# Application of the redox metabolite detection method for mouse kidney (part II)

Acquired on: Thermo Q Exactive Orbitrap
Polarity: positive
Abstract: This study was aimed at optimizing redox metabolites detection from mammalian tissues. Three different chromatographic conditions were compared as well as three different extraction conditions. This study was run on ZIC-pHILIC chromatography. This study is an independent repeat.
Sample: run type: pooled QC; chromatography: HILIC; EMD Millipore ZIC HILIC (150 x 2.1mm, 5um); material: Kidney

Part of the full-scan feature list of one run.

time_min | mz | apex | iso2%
2.64 | 851.789 | 9.6e4 | -
2.64 | 254.075 | 7.4e4 | -
2.64 | 306.300 | 7.0e4 | -
2.67 | 163.086 | 1.5e5 | -
2.67 | 416.373 | 1.4e5 | -
2.67 | 181.026 | 1.4e5 | -
2.67 | 224.077 | 1.1e5 | -
2.67 | 298.346 | 1.1e5 | -
2.67 | 199.071 | 9.5e4 | -
2.67 | 600.520 | 7.8e4 | -
2.67 | 656.582 | 6.6e4 | -
2.69 | 252.078 | 2.3e5 | -
2.69 | 877.804 | 1.2e5 | -
2.69 | 872.769 | 8.6e4 | -
2.69 | 149.071 | 5.5e4 | -
2.72 | 252.107 | 2.0e5 | -
2.72 | 160.097 | 7.8e4 | -
2.72 | 836.768 | 5.7e4 | -
2.77 | 408.273 | 1.1e5 | -
2.77 | 328.011 | 1.0e5 | -
2.77 | 217.154 | 8.2e4 | -
2.77 | 929.834 | 7.3e4 | -
2.77 | 211.169 | 5.3e4 | -
2.77 | 218.139 | 5.2e4 | -
2.77 | 332.279 | 5.1e4 | -
2.79 | 903.820 | 1.7e5 | -
2.79 | 930.847 | 1.5e5 | -
2.79 | 162.058 | 1.2e5 | -
2.79 | 412.321 | 7.9e4 | -
2.79 | 824.769 | 6.9e4 | -
2.79 | 138.091 | 6.8e4 | -
2.79 | 205.086 | 6.3e4 | -
2.79 | 109.101 | 6.0e4 | -
2.79 | 185.165 | 5.8e4 | -
2.79 | 820.738 | 5.7e4 | -
2.79 | 376.060 | 5.2e4 | -
2.82 | 120.056 | 7.1e4 | -
2.82 | 356.127 | 5.7e4 | -
2.82 | 127.086 | 4.7e4 | -
2.82 | 664.462 | 4.6e4 | -
2.84 | 269.095 | 1.8e5 | -
2.84 | 878.815 | 1.6e5 | -
2.84 | 127.050 | 1.2e5 | -
2.84 | 100.076 | 1.2e5 | -
2.84 | 340.268 | 1.1e5 | -
2.84 | 144.927 | 9.8e4 | -
2.84 | 822.754 | 8.4e4 | -
2.84 | 928.831 | 8.4e4 | -
2.84 | 158.081 | 7.9e4 | -
2.84 | 164.037 | 6.9e4 | -
2.84 | 270.315 | 6.8e4 | -
2.84 | 157.133 | 6.6e4 | -
2.84 | 110.024 | 6.3e4 | -
2.84 | 758.221 | 5.6e4 | -
2.84 | 808.738 | 4.6e4 | -
2.84 | 380.337 | 4.0e4 | -
2.87 | 432.123 | 2.3e5 | -
2.87 | 333.334 | 2.1e5 | -
2.87 | 196.154 | 1.7e5 | -
2.87 | 874.785 | 1.6e5 | -
2.87 | 905.835 | 1.2e5 | -
2.87 | 900.800 | 1.0e5 | -
2.87 | 250.111 | 7.6e4 | -
2.87 | 103.131 | 5.7e4 | -
2.87 | 759.635 | 5.1e4 | -
2.89 | 628.550 | 5.8e4 | -
2.89 | 115.075 | 5.3e4 | -
2.92 | 295.168 | 1.5e5 | -
2.92 | 225.196 | 5.7e4 | -
2.92 | 357.282 | 5.6e4 | -
2.94 | 142.123 | 5.0e4 | -
2.97 | 298.096 | 1.4e5 | -
2.97 | 492.454 | 6.5e4 | -
2.97 | 546.464 | 5.2e4 | -
2.97 | 185.201 | 5.1e4 | -
2.97 | 159.157 | 5.1e4 | -
2.97 | 116.071 | 5.0e4 | -
2.99 | 206.066 | 3.0e5 | -
2.99 | 180.065 | 2.3e5 | -
2.99 | 228.048 | 1.2e5 | -
2.99 | 176.037 | 7.4e4 | -
2.99 | 193.002 | 4.1e4 | -
3.02 | 256.073 | 1.7e5 | -
3.02 | 400.116 | 6.3e4 | -
3.04 | 366.212 | 1.9e5 | -
3.04 | 221.099 | 1.0e5 | -
3.04 | 215.157 | 6.9e4 | -
3.04 | 144.102 | 6.2e4 | -
3.04 | 130.966 | 6.0e4 | -
3.04 | 248.185 | 5.9e4 | -
3.04 | 159.029 | 5.8e4 | -
3.04 | 204.069 | 5.7e4 | -
3.04 | 436.160 | 5.1e4 | -
3.07 | 149.013 | 2.3e5 | -
3.07 | 268.960 | 1.2e5 | -
3.07 | 151.012 | 1.1e5 | -
3.07 | 166.097 | 8.1e4 | -
3.07 | 358.980 | 7.7e4 | -
3.07 | 169.122 | 7.2e4 | -
3.07 | 176.055 | 6.7e4 | -
3.07 | 256.175 | 5.1e4 | -
3.07 | 433.126 | 5.0e4 | -
3.07 | 823.757 | 5.0e4 | -
3.07 | 376.060 | 4.5e4 | -
3.09 | 155.081 | 2.2e5 | -
3.09 | 233.915 | 2.2e5 | -
3.09 | 167.107 | 8.0e4 | -
3.09 | 245.149 | 6.5e4 | -
3.09 | 232.169 | 5.3e4 | -
3.09 | 160.120 | 5.0e4 | -
3.09 | 338.181 | 4.9e4 | -
3.09 | 300.201 | 4.4e4 | -
3.09 | 256.263 | 4.4e4 | -
3.12 | 123.050 | 2.2e5 | -
3.12 | 235.913 | 1.7e5 | -
3.12 | 123.040 | 8.3e4 | -
3.12 | 304.212 | 7.5e4 | -
3.12 | 417.040 | 7.4e4 | -
3.12 | 105.954 | 6.8e4 | -
3.12 | 153.091 | 6.7e4 | -
3.12 | 360.977 | 6.0e4 | -
3.12 | 238.020 | 5.4e4 | -
3.14 | 102.055 | 1.7e5 | -
3.14 | 103.955 | 1.6e5 | -
3.14 | 127.112 | 1.4e5 | -
3.14 | 253.191 | 1.3e5 | -
3.14 | 415.042 | 1.1e5 | -
3.14 | 121.966 | 1.1e5 | -
3.14 | 473.321 | 5.3e4 | -
3.16 | 128.953 | 2.7e5 | -
3.16 | 304.299 | 1.6e5 | -
3.16 | 435.300 | 9.3e4 | -
3.16 | 262.165 | 9.1e4 | -
3.16 | 312.362 | 4.8e4 | -
3.16 | 107.070 | 4.6e4 | -
3.16 | 115.123 | 4.4e4 | -
3.16 | 480.234 | 4.0e4 | -
3.19 | 205.064 | 2.4e5 | -
3.19 | 234.077 | 1.5e5 | -
3.19 | 155.118 | 6.9e4 | -
3.19 | 284.149 | 5.5e4 | -
3.19 | 80.049 | 5.4e4 | -
3.19 | 157.133 | 5.3e4 | -
3.19 | 139.018 | 4.8e4 | -
3.19 | 308.279 | 4.7e4 | -
3.19 | 189.148 | 3.9e4 | -
3.21 | 492.405 | 1.5e5 | -
3.21 | 206.048 | 1.4e5 | -
3.21 | 477.950 | 1.3e5 | -
3.21 | 322.295 | 9.3e4 | -
3.21 | 203.139 | 8.8e4 | -
3.21 | 79.042 | 7.1e4 | -
3.21 | 90.091 | 7.0e4 | -
3.21 | 245.222 | 6.3e4 | -
3.21 | 252.108 | 5.4e4 | -
3.21 | 758.221 | 4.6e4 | -
3.21 | 236.113 | 4.3e4 | -
3.24 | 302.196 | 1.3e5 | -
3.24 | 244.154 | 9.9e4 | -
3.24 | 465.377 | 8.9e4 | -
3.24 | 136.039 | 6.5e4 | -
3.24 | 155.154 | 6.3e4 | -
3.24 | 143.154 | 6.0e4 | -
3.24 | 260.149 | 5.7e4 | -
3.24 | 355.116 | 5.7e4 | -
3.24 | 188.129 | 5.3e4 | -
3.24 | 872.768 | 5.2e4 | -
3.24 | 178.035 | 5.1e4 | -
3.24 | 261.121 | 4.8e4 | -
3.24 | 424.363 | 4.7e4 | -
3.24 | 78.174 | 4.7e4 | -
3.24 | 421.321 | 4.6e4 | -
3.24 | 224.185 | 4.5e4 | -
3.26 | 130.086 | 2.6e5 | -
3.26 | 146.165 | 1.6e5 | -
3.26 | 146.081 | 1.5e5 | -
3.26 | 170.092 | 1.5e5 | -
3.26 | 120.066 | 1.1e5 | -
3.26 | 154.050 | 9.2e4 | -
3.26 | 123.063 | 9.1e4 | -
3.26 | 268.175 | 7.2e4 | -
3.26 | 932.859 | 7.0e4 | -
3.26 | 170.117 | 6.1e4 | -
3.26 | 852.798 | 6.0e4 | -
3.26 | 178.053 | 5.9e4 | -
3.26 | 154.097 | 5.1e4 | -
3.26 | 313.176 | 4.7e4 | -
3.26 | 344.316 | 4.2e4 | -
3.26 | 403.305 | 4.1e4 | -
3.26 | 253.180 | 4.0e4 | -
3.29 | 234.096 | 5.5e4 | -
3.29 | 115.075 | 4.2e4 | -
3.34 | 286.212 | 6.7e4 | -
3.34 | 488.890 | 6.5e4 | -
3.34 | 494.897 | 5.3e4 | -
3.34 | 268.202 | 5.0e4 | -
3.34 | 324.217 | 5.0e4 | -
3.34 | 684.613 | 4.8e4 | -
3.34 | 226.097 | 4.6e4 | -
3.34 | 141.066 | 4.4e4 | -
3.36 | 226.143 | 3.1e5 | -
3.36 | 493.408 | 4.7e4 | -
3.36 | 376.060 | 4.0e4 | -
3.39 | 178.122 | 2.5e5 | -
3.39 | 472.915 | 2.5e5 | -
3.39 | 278.150 | 2.0e5 | -
3.39 | 188.092 | 1.5e5 | -
3.39 | 161.092 | 1.4e5 | -
3.39 | 428.189 | 8.7e4 | -
3.39 | 251.090 | 7.3e4 | -
3.39 | 502.041 | 5.9e4 | -
3.39 | 154.086 | 4.6e4 | -
3.41 | 233.092 | 2.5e5 | -
3.41 | 269.095 | 1.2e5 | -
3.41 | 144.065 | 9.9e4 | -
3.41 | 879.819 | 7.3e4 | -
3.41 | 906.843 | 7.3e4 | -
3.41 | 263.102 | 5.2e4 | -
3.41 | 130.065 | 4.3e4 | -
3.41 | 142.123 | 3.8e4 | -
3.44 | 402.131 | 5.4e4 | -
3.44 | 929.836 | 4.9e4 | -
3.44 | 159.157 | 3.8e4 | -
3.44 | 265.179 | 3.8e4 | -
3.46 | 451.265 | 1.8e5 | -
3.46 | 868.888 | 7.7e4 | -
3.46 | 257.153 | 5.4e4 | -
3.46 | 438.093 | 5.1e4 | -
3.46 | 238.180 | 5.0e4 | -
3.46 | 462.925 | 5.0e4 | -
3.46 | 472.175 | 4.6e4 | -
3.46 | 256.263 | 3.9e4 | -
3.49 | 116.071 | 6.8e4 | -
3.49 | 266.138 | 5.4e4 | -
3.49 | 166.107 | 4.7e4 | -
3.51 | 139.050 | 2.2e5 | -
3.51 | 121.040 | 1.6e5 | -
3.51 | 233.149 | 9.5e4 | -
3.51 | 441.947 | 7.2e4 | -
3.54 | 382.207 | 1.1e5 | -
3.54 | 171.185 | 8.8e4 | -
3.54 | 532.015 | 7.7e4 | -
3.54 | 836.769 | 5.4e4 | -
3.54 | 271.074 | 3.7e4 | -
3.54 | 794.722 | 3.6e4 | -
3.56 | 300.091 | 2.1e5 | -
3.56 | 846.906 | 2.0e5 | -
3.56 | 837.918 | 2.0e5 | 21
3.56 | 299.095 | 7.2e4 | -
3.56 | 245.149 | 5.4e4 | -
3.56 | 147.076 | 4.8e4 | -
3.56 | 288.180 | 3.6e4 | -
3.56 | 374.228 | 3.5e4 | -
3.58 | 239.175 | 2.5e5 | -
3.58 | 852.889 | 1.6e5 | -
3.58 | 630.049 | 1.2e5 | -
3.58 | 351.169 | 7.3e4 | -
3.58 | 150.058 | 5.3e4 | -
3.58 | 101.071 | 4.4e4 | -
3.58 | 480.234 | 4.4e4 | -
3.58 | 197.153 | 4.1e4 | -
3.61 | 125.096 | 1.5e5 | -
3.61 | 272.060 | 1.1e5 | -
3.61 | 312.228 | 7.7e4 | -
3.63 | 306.111 | 1.2e5 | -
3.63 | 229.154 | 7.7e4 | -
3.63 | 90.658 | 5.5e4 | -
3.63 | 229.086 | 4.0e4 | -
3.66 | 317.149 | 8.8e4 | -
3.66 | 500.042 | 6.4e4 | -
3.66 | 196.133 | 6.1e4 | -
3.66 | 404.236 | 4.2e4 | -
3.66 | 512.416 | 4.0e4 | -
3.68 | 265.121 | 2.8e5 | -
3.68 | 297.144 | 2.0e5 | -
3.68 | 319.138 | 1.5e5 | -
3.68 | 160.133 | 1.4e5 | -
3.68 | 142.086 | 1.1e5 | -
3.68 | 191.111 | 6.1e4 | -
3.68 | 733.557 | 5.7e4 | -
3.68 | 204.032 | 5.4e4 | -
3.68 | 769.592 | 5.0e4 | -
3.68 | 706.537 | 4.2e4 | -
3.71 | 240.142 | 1.4e5 | -
3.71 | 231.133 | 1.1e5 | -
3.71 | 815.011 | 6.8e4 | -
3.71 | 747.608 | 5.6e4 | -
3.71 | 477.222 | 5.2e4 | -
3.71 | 120.089 | 4.7e4 | -
3.71 | 154.061 | 4.6e4 | -
3.71 | 421.321 | 4.3e4 | -
3.71 | 154.086 | 4.2e4 | -
3.71 | 78.174 | 3.8e4 | -
3.73 | 475.953 | 2.1e5 | -
3.73 | 377.145 | 1.8e5 | -
3.73 | 830.905 | 1.7e5 | -
3.73 | 222.079 | 1.3e5 | -
3.73 | 167.081 | 1.1e5 | -
3.73 | 380.241 | 9.5e4 | -
3.73 | 307.059 | 9.0e4 | -
3.73 | 90.659 | 7.5e4 | -
3.73 | 286.103 | 6.0e4 | -
3.73 | 127.112 | 5.0e4 | -
3.73 | 417.238 | 4.8e4 | -
3.73 | 177.091 | 4.6e4 | -
3.73 | 248.112 | 4.4e4 | -
3.73 | 418.999 | 4.4e4 | -
3.73 | 253.118 | 4.3e4 | -
3.73 | 327.253 | 3.6e4 | -
3.75 | 169.061 | 1.1e5 | -
3.75 | 518.432 | 5.9e4 | -
3.75 | 815.695 | 4.9e4 | -
3.75 | 359.196 | 4.6e4 | -
3.75 | 684.613 | 4.4e4 | -
3.75 | 354.123 | 4.1e4 | -
3.75 | 327.078 | 3.7e4 | -
3.75 | 174.076 | 3.6e4 | -
3.78 | 492.986 | 1.0e5 | -
3.78 | 414.231 | 8.7e4 | -
3.78 | 155.081 | 6.8e4 | -
3.78 | 396.979 | 6.1e4 | -
3.80 | 595.957 | 6.5e4 | -
3.80 | 127.086 | 5.6e4 | -
3.80 | 232.118 | 5.0e4 | -
3.80 | 493.979 | 4.9e4 | -
3.80 | 164.970 | 4.7e4 | -
3.83 | 417.997 | 1.1e5 | -
3.83 | 129.091 | 4.8e4 | -
3.83 | 355.116 | 4.7e4 | -
3.83 | 684.202 | 4.4e4 | -
3.83 | 298.346 | 4.2e4 | -
3.83 | 332.206 | 4.0e4 | -
3.83 | 332.280 | 3.1e4 | -
3.85 | 90.548 | 2.9e5 | -
3.85 | 90.546 | 2.0e5 | -
3.85 | 818.930 | 1.9e5 | -
3.85 | 437.934 | 1.1e5 | -
3.85 | 459.975 | 1.0e5 | -
3.85 | 103.500 | 1.0e5 | -
3.85 | 313.175 | 7.5e4 | -
3.85 | 89.997 | 6.1e4 | -
3.85 | 473.320 | 5.7e4 | -
3.85 | 134.060 | 4.9e4 | -
3.85 | 90.768 | 3.3e4 | -
3.88 | 131.034 | 2.5e5 | -
3.88 | 403.232 | 1.6e5 | -
3.88 | 240.101 | 1.4e5 | -
3.88 | 489.398 | 1.3e5 | -
3.88 | 261.144 | 8.8e4 | -
3.88 | 128.070 | 6.6e4 | -
3.88 | 336.105 | 6.5e4 | -
3.88 | 168.065 | 6.4e4 | -
3.88 | 279.058 | 3.8e4 | -
3.90 | 250.086 | 8.0e4 | -
3.90 | 796.736 | 5.0e4 | -
3.92 | 418.938 | 7.4e4 | -
3.92 | 336.023 | 6.0e4 | -
3.92 | 75.093 | 4.8e4 | -
3.92 | 256.175 | 4.3e4 | -
3.95 | 311.164 | 2.7e5 | -
3.95 | 212.103 | 1.6e5 | -
3.95 | 118.122 | 1.3e5 | -
3.95 | 730.166 | 6.8e4 | -
3.95 | 846.753 | 4.9e4 | -
3.95 | 160.120 | 4.6e4 | -
3.95 | 170.165 | 3.3e4 | -
3.97 | 194.154 | 4.9e4 | -
4.00 | 496.938 | 1.7e5 | -
4.00 | 180.159 | 6.0e4 | -
4.00 | 382.207 | 4.8e4 | -
4.00 | 145.170 | 4.6e4 | -
4.00 | 197.154 | 4.2e4 | -
4.00 | 447.395 | 3.9e4 | -
4.02 | 219.134 | 1.8e5 | -
4.02 | 587.021 | 6.5e4 | -
4.02 | 832.903 | 6.2e4 | -
4.02 | 158.081 | 5.7e4 | -
4.02 | 160.097 | 4.5e4 | -
4.02 | 116.071 | 3.8e4 | -
4.02 | 101.060 | 3.7e4 | -
4.05 | 113.034 | 6.8e4 | -
4.05 | 670.988 | 4.9e4 | -
4.05 | 253.093 | 4.2e4 | -
4.07 | 210.043 | 1.9e5 | -
4.07 | 260.160 | 1.7e5 | -
4.07 | 852.889 | 1.7e5 | 26
4.07 | 630.049 | 1.4e5 | -
4.07 | 343.113 | 1.2e5 | -
4.07 | 234.133 | 8.7e4 | -
4.07 | 518.432 | 5.4e4 | -
4.07 | 229.154 | 4.6e4 | -
4.07 | 245.113 | 3.8e4 | -
4.07 | 318.227 | 3.7e4 | -
4.07 | 260.185 | 3.5e4 | -
4.10 | 208.191 | 7.5e4 | -
4.10 | 879.819 | 6.8e4 | -
4.10 | 264.107 | 6.6e4 | -
4.10 | 493.408 | 5.0e4 | -
4.10 | 294.100 | 4.6e4 | -
4.10 | 252.997 | 4.4e4 | -
